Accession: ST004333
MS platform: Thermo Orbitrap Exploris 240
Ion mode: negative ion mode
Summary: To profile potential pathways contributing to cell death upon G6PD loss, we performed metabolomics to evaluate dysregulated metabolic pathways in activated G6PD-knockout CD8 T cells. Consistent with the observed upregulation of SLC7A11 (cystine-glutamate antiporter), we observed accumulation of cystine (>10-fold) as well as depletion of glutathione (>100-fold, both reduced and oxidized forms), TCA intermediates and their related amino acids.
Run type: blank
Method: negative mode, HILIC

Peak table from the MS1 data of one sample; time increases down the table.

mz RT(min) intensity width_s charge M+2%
245.139 7.03 8.6e3 8 - -
145.087 7.03 8.6e3 18 - -
295.085 7.03 7.6e3 8 - -
268.130 7.03 6.7e3 35 - -
137.987 7.03 6.3e3 127 - -
217.108 7.03 5.5e3 18 - -
285.134 7.03 4.5e3 8 - -
189.113 7.03 4.1e3 13 - -
131.035 7.03 4.1e3 23 - -
203.092 7.03 3.9e3 16 - -
129.056 7.05 7.5e4 16 - -
224.166 7.05 5.3e4 8 - -
373.270 7.05 2.4e4 6 - -
300.182 7.05 1.4e4 13 - -
178.903 7.05 1.2e4 15 - -
248.177 7.05 1.0e4 6 - -
214.145 7.05 1.0e4 13 - -
186.113 7.05 9.3e3 11 - -
242.103 7.05 8.6e3 16 - -
244.961 7.05 4.1e3 22 - -
158.082 7.05 4.1e3 15 - -
188.935 7.08 7.7e3 25 - -
186.077 7.08 5.6e3 52 - -
135.031 7.08 3.8e3 6 - -
362.906 7.16 1.1e4 62 - -
402.898 7.16 8.8e3 60 - -
380.916 7.16 7.7e3 60 - -
285.126 7.16 6.0e3 10 - -
341.923 7.16 4.9e3 55 - -
304.994 7.16 4.8e3 43 - -
136.991 7.16 4.8e3 103 - -
258.975 7.16 4.6e3 53 - -
155.947 7.16 4.3e3 56 - -
144.066 7.16 3.5e3 22 - -
285.218 7.19 1.3e4 9 - -
322.886 7.19 9.9e3 68 - -
141.013 7.19 7.3e3 12 - -
165.981 7.19 3.3e3 42 - -
345.239 7.22 1.4e4 11 - -
256.961 7.22 3.9e3 47 - -
179.038 7.25 5.5e4 56 - -
176.984 7.25 3.3e4 25 - -
340.924 7.25 3.1e4 57 - -
232.975 7.25 1.8e4 11 - -
227.005 7.25 1.1e4 49 - -
156.001 7.25 7.5e3 117 - -
188.935 7.25 6.2e3 12 - -
198.965 7.25 5.8e3 53 - -
156.998 7.25 4.7e3 48 - -
246.963 7.25 4.5e3 55 - -
163.026 7.25 3.7e3 35 - -
217.003 7.28 3.9e4 16 - -
156.991 7.28 3.0e4 31 - -
116.972 7.28 2.4e4 50 - -
201.025 7.28 2.0e4 22 - -
174.992 7.28 1.1e4 31 - -
146.966 7.28 9.5e3 18 - -
222.937 7.28 8.4e3 49 - -
278.997 7.28 6.5e3 57 - -
118.969 7.28 6.2e3 43 - -
223.002 7.28 5.7e3 54 - -
313.909 7.28 5.6e3 31 - -
300.979 7.28 4.9e3 45 - -
289.948 7.28 4.1e3 13 - -
358.946 7.28 4.1e3 37 - -
143.991 7.31 1.6e4 29 - -
207.945 7.31 1.5e4 31 - -
273.917 7.31 1.2e4 31 - -
240.964 7.31 8.0e3 58 - -
188.945 7.31 6.3e3 244 - -
235.953 7.31 5.9e3 32 - -
221.066 7.31 4.5e3 164 - -
249.956 7.31 4.3e3 24 - -
362.960 7.31 4.2e3 45 - -
328.901 7.31 4.0e3 20 - -
223.919 7.31 3.9e3 16 - -
346.928 7.31 3.7e3 52 - -
198.032 7.31 3.5e3 9 - -
376.871 7.31 3.4e3 14 - -
352.945 7.34 2.6e4 56 - -
235.974 7.34 2.3e4 35 - -
145.971 7.34 1.7e4 31 - -
223.020 7.34 1.5e4 23 - -
236.971 7.34 1.2e4 34 - -
101.981 7.34 1.0e4 28 - -
368.919 7.34 8.1e3 52 - -
328.984 7.34 7.8e3 20 - -
368.976 7.34 7.7e3 20 - -
98.024 7.34 5.7e3 39 - -
434.949 7.34 5.6e3 20 - -
158.970 7.34 4.6e3 48 - -
289.891 7.34 4.2e3 28 - -
379.881 7.34 3.7e3 22 - -
474.884 7.34 3.5e3 42 - -
246.981 7.37 6.1e4 56 - -
286.974 7.37 4.1e4 56 - -
234.976 7.37 3.7e4 30 - -
113.022 7.37 2.2e4 48 - -
139.038 7.37 1.0e4 57 - -
190.943 7.37 8.0e3 357 - -
192.965 7.37 7.4e3 34 - -
271.946 7.37 7.3e3 61 - -
302.947 7.37 7.0e3 49 - -
141.013 7.37 7.0e3 13 - -
248.987 7.37 6.5e3 55 - -
370.898 7.37 6.0e3 68 - -
262.955 7.37 5.8e3 52 - -
422.843 7.37 5.7e3 93 - -
88.988 7.37 5.6e3 21 - -
336.964 7.37 5.5e3 47 - -
147.946 7.37 5.2e3 40 - -
382.907 7.37 4.8e3 53 - -
279.233 7.37 3.6e3 16 - -
403.868 7.37 3.4e3 13 - -
254.961 7.40 2.6e4 50 - -
276.943 7.40 1.7e4 55 - -
196.983 7.40 9.1e3 54 - -
143.021 7.40 5.7e3 40 - -
372.867 7.40 4.1e3 15 - -
169.062 7.40 3.7e3 23 - -
114.980 7.43 5.2e3 49 - -
298.924 7.43 5.0e3 59 - -
407.859 7.43 4.7e3 52 - -
311.938 7.43 3.4e3 21 - -
324.941 7.46 6.1e3 101 - -
384.859 7.46 5.7e3 69 - -
282.898 7.46 5.1e3 56 - -
176.934 7.46 4.5e3 45 - -
84.020 7.46 3.6e3 13 - -
180.952 7.50 2.6e4 63 - -
268.924 7.50 9.7e3 187 - -
114.936 7.50 7.7e3 74 - -
366.876 7.50 5.9e3 94 - -
270.968 7.50 4.7e3 52 - -
222.927 7.50 4.7e3 112 - -
233.084 7.50 3.4e3 45 - -
174.962 7.50 3.3e3 36 - -
182.989 7.53 5.4e4 65 - -
170.082 7.53 3.8e4 19 - -
126.092 7.53 5.3e3 10 - -
197.994 7.53 5.1e3 98 - -
230.936 7.53 4.9e3 177 - -
285.896 7.53 4.8e3 79 - -
268.963 7.53 4.7e3 94 - -
145.983 7.53 3.4e3 19 - -
162.960 7.56 7.9e4 579 - -
406.869 7.56 1.3e4 101 - -
188.935 7.56 5.9e3 10 - -
94.983 7.56 4.3e3 11 - -
365.867 7.56 3.7e3 51 - -
194.906 7.59 1.6e4 70 - -
138.999 7.59 1.1e4 63 - -
294.930 7.59 6.8e3 98 - -
279.961 7.59 3.8e3 55 - -
172.098 7.62 1.2e4 17 - -
418.902 7.62 4.2e3 44 - -
364.902 7.62 3.8e3 39 - -
232.979 7.65 1.9e4 55 - -
141.019 7.65 1.2e4 6 - -
302.939 7.65 7.7e3 70 - -
422.927 7.65 6.8e3 52 - -
384.886 7.65 5.0e3 72 - -
373.868 7.65 4.2e3 66 - -
193.963 7.65 3.8e3 33 - -
351.874 7.69 4.5e3 44 - -
342.868 7.69 4.2e3 23 - -
94.980 7.72 1.3e4 17 - -
324.921 7.72 3.7e3 53 - -
331.878 7.75 4.8e3 62 - -
338.878 7.75 4.7e3 47 - -
334.881 7.78 5.2e3 81 - -
125.899 7.78 4.7e3 114 - -
345.871 7.78 4.4e3 44 - -
105.019 7.81 3.2e4 28 - -
186.113 7.81 9.8e3 15 - -
202.987 7.81 9.5e3 32 - -
210.077 7.81 7.7e3 17 - -
354.877 7.81 5.5e3 78 - -
399.871 7.81 3.8e3 71 - -
188.935 7.85 7.1e3 38 - -
376.871 7.85 4.0e3 40 - -
94.982 7.88 5.0e3 22 - -
403.306 7.91 4.2e3 63 - -
295.907 7.94 7.4e3 193 - -
240.887 7.94 6.4e3 102 - -
339.894 7.97 6.1e3 129 - -
327.887 7.97 5.2e3 66 - -
425.863 7.97 3.8e3 11 - -
221.958 8.00 4.4e3 30 - -
296.908 8.03 4.3e3 89 - -
466.853 8.03 3.6e3 19 - -
297.904 8.06 6.7e3 143 - -
164.035 8.06 4.4e3 60 - -
148.906 8.06 3.4e3 31 - -
240.945 8.09 7.2e3 40 - -
212.999 8.12 4.2e4 45 - -
123.902 8.12 3.7e4 103 - -
227.714 8.12 3.6e4 11 - -
251.059 8.12 1.6e4 49 - -
350.885 8.12 1.0e4 72 - -
